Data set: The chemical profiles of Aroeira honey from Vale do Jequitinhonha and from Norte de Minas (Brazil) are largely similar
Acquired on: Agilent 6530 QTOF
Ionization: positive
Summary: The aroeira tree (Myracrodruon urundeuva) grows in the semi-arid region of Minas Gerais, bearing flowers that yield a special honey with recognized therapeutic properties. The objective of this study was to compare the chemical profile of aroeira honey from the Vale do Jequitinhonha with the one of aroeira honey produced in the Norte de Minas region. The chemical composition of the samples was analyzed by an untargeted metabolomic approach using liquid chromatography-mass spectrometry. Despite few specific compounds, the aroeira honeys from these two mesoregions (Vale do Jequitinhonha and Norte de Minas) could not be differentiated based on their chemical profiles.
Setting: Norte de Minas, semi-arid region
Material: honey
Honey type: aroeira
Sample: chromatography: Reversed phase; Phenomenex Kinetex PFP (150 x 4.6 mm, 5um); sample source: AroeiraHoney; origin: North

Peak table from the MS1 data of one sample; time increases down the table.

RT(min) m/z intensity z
2.47 256.083 2.9e3 -
2.47 113.024 2.9e3 -
2.47 274.108 2.9e3 -
2.47 266.124 2.7e3 -
2.47 255.097 2.5e3 -
2.47 361.081 2.1e3 -
2.47 345.103 2.1e3 -
2.47 198.969 2.1e3 -
2.47 434.619 2.0e3 -
2.47 425.113 2.0e3 -
2.47 344.086 2.0e3 -
2.47 167.029 1.9e3 -
2.47 238.071 1.7e3 -
2.47 596.671 1.6e3 -
2.47 176.093 1.5e3 -
2.47 243.019 1.4e3 -
2.47 213.079 1.3e3 -
2.47 198.098 1.3e3 -
2.47 525.671 1.2e3 -
2.47 212.064 1.2e3 -
2.47 157.050 1.0e3 -
2.47 201.074 9.6e2 -
2.48 263.061 3.6e3 2
2.48 489.101 3.6e3 -
2.48 121.062 2.6e3 -
2.48 264.078 2.1e3 -
2.48 469.168 1.8e3 -
2.48 630.226 1.7e3 -
2.48 101.008 1.6e3 -
2.48 516.157 1.6e3 -
2.48 442.105 1.6e3 -
2.48 111.009 1.5e3 -
2.48 131.018 1.4e3 -
2.48 667.248 1.4e3 -
2.48 159.077 1.3e3 -
2.48 226.078 1.2e3 -
2.48 849.243 1.2e3 -
2.48 231.017 1.1e3 -
2.48 839.247 1.1e3 -
2.48 694.190 1.1e3 -
2.48 195.065 3.4e3 -
2.48 129.053 2.8e3 -
2.48 137.023 2.6e3 -
2.48 183.063 2.6e3 -
2.48 141.054 2.1e3 -
2.48 405.139 1.9e3 -
2.48 351.106 1.7e3 -
2.48 280.051 1.7e3 -
2.48 147.076 1.5e3 -
2.48 775.237 1.1e3 -
2.48 455.118 1.0e3 -
2.48 197.081 1.0e3 -
2.48 159.043 9.5e2 -
2.49 901.282 3.2e3 1
2.49 729.244 3.2e3 1
2.49 101.024 3.2e3 -
2.49 649.219 2.9e3 -
2.49 613.195 2.6e3 -
2.49 179.071 2.5e3 -
2.49 133.064 2.2e3 -
2.49 213.077 1.8e3 -
2.49 208.063 1.8e3 -
2.49 173.044 1.7e3 -
2.49 1063.333 1.7e3 -
2.49 919.289 1.6e3 -
2.49 379.034 1.5e3 -
2.49 920.279 1.3e3 -
2.49 351.062 1.3e3 -
2.49 721.221 1.3e3 -
2.49 179.035 1.3e3 -
2.49 797.228 1.2e3 -
2.49 891.295 1.2e3 -
2.49 148.049 1.2e3 -
2.49 197.046 1.2e3 -
2.49 272.122 1.0e3 -
2.49 463.069 9.5e2 -
2.50 541.152 3.2e3 -
2.50 369.119 3.1e3 1
2.50 121.029 3.0e3 -
2.50 246.097 2.8e3 -
2.50 243.086 2.7e3 -
2.50 565.176 2.1e3 -
2.50 125.061 1.8e3 -
2.50 103.039 1.8e3 -
2.50 333.092 1.6e3 -
2.50 379.207 1.5e3 -
2.50 175.041 1.4e3 -
2.50 523.143 1.2e3 -
2.50 224.062 1.1e3 -
2.50 100.047 9.6e2 -
2.50 847.242 9.5e2 -
2.50 387.129 9.5e2 -
2.51 559.165 2.8e3 -
2.51 217.051 2.2e3 -
2.51 117.055 2.0e3 -
2.51 143.034 1.6e3 -
2.51 167.072 1.6e3 -
2.51 685.195 1.4e3 -
2.51 105.070 1.4e3 -
2.51 131.049 1.3e3 -
2.51 171.065 1.2e3 -
2.51 631.216 9.7e2 -
2.52 144.066 3.5e3 -
2.52 126.056 2.2e3 -
2.52 421.135 2.1e3 -
2.52 653.189 1.7e3 -
2.52 116.107 1.6e3 -
2.52 230.075 1.1e3 -
2.53 666.244 3.5e3 -
2.53 797.235 1.4e3 -
2.53 194.053 1.3e3 -
2.53 1082.335 1.1e3 -
2.53 617.173 9.2e2 -
2.54 276.108 2.5e3 -
2.54 114.057 1.5e3 -
2.54 141.056 1.3e3 -
2.54 1321.399 1.0e3 -
2.54 1157.357 3.6e3 1
2.54 1319.412 1.9e3 -
2.54 274.111 1.8e3 -
2.54 365.055 1.5e3 -
2.54 1481.463 1.4e3 -
2.54 366.050 1.4e3 -
2.55 479.137 2.3e3 -
2.55 238.118 1.7e3 -
2.55 856.245 1.3e3 -
2.55 1172.357 1.2e3 2
2.55 375.171 1.1e3 -
2.55 254.115 1.0e3 -
2.55 306.122 9.7e2 -
2.55 1253.383 9.7e2 2
2.56 522.204 3.4e3 -
2.56 250.129 2.5e3 -
2.56 168.102 2.5e3 -
2.56 848.254 2.3e3 2
2.56 210.076 2.0e3 -
2.56 641.190 1.9e3 -
2.56 1015.295 1.7e3 -
2.56 320.145 1.4e3 -
2.56 480.181 1.2e3 -
2.56 1343.410 1.2e3 -
2.56 382.145 1.2e3 -
2.56 1001.303 1.1e3 2
2.56 839.254 1.1e3 -
2.56 759.236 1.1e3 -
2.57 217.068 3.5e3 -
2.57 486.182 3.1e3 -
2.57 351.072 2.5e3 -
2.57 929.280 2.3e3 2
2.57 338.157 2.3e3 -
2.57 294.118 1.5e3 -
2.57 775.214 1.4e3 2
2.57 245.061 1.3e3 -
2.57 124.077 1.2e3 -
2.57 606.695 1.1e3 -
2.57 740.160 1.1e3 -
2.57 428.173 1.1e3 -
2.58 397.043 3.5e3 -
2.58 622.169 3.0e3 1
2.58 1019.311 3.0e3 2
2.58 274.078 3.0e3 -
2.58 659.202 2.9e3 -
2.58 434.119 2.5e3 -
2.58 853.257 2.5e3 1
2.58 351.068 2.5e3 -
2.58 871.251 2.4e3 -
2.58 166.056 2.1e3 -
2.58 1010.305 1.9e3 2
2.58 694.190 1.8e3 -
2.58 228.089 1.8e3 -
2.58 1091.329 1.6e3 2
2.58 133.051 1.5e3 -
2.58 1182.368 1.3e3 -
2.58 1018.292 1.0e3 2
2.58 678.212 9.3e2 -
2.58 856.747 9.2e2 -
2.59 687.212 3.3e3 2
2.59 686.202 2.7e3 2
2.59 849.770 2.7e3 -
2.59 767.229 2.6e3 2
2.59 289.055 2.0e3 -
2.59 202.107 1.7e3 -
2.59 143.019 1.7e3 -
2.59 867.241 1.6e3 -
2.59 412.181 1.6e3 -
2.59 445.121 1.5e3 -
2.59 295.009 1.5e3 -
2.59 124.996 1.5e3 -
2.59 173.029 1.5e3 -
2.59 548.146 1.1e3 -
2.59 937.269 1.1e3 -
2.59 148.097 3.5e3 -
2.59 420.164 2.8e3 -
2.59 703.695 2.6e3 2
2.59 416.167 2.3e3 -
2.59 946.275 2.3e3 2
2.59 1100.337 2.2e3 2
2.59 769.745 1.7e3 -
2.59 1011.309 1.6e3 2
2.59 1027.298 1.5e3 2
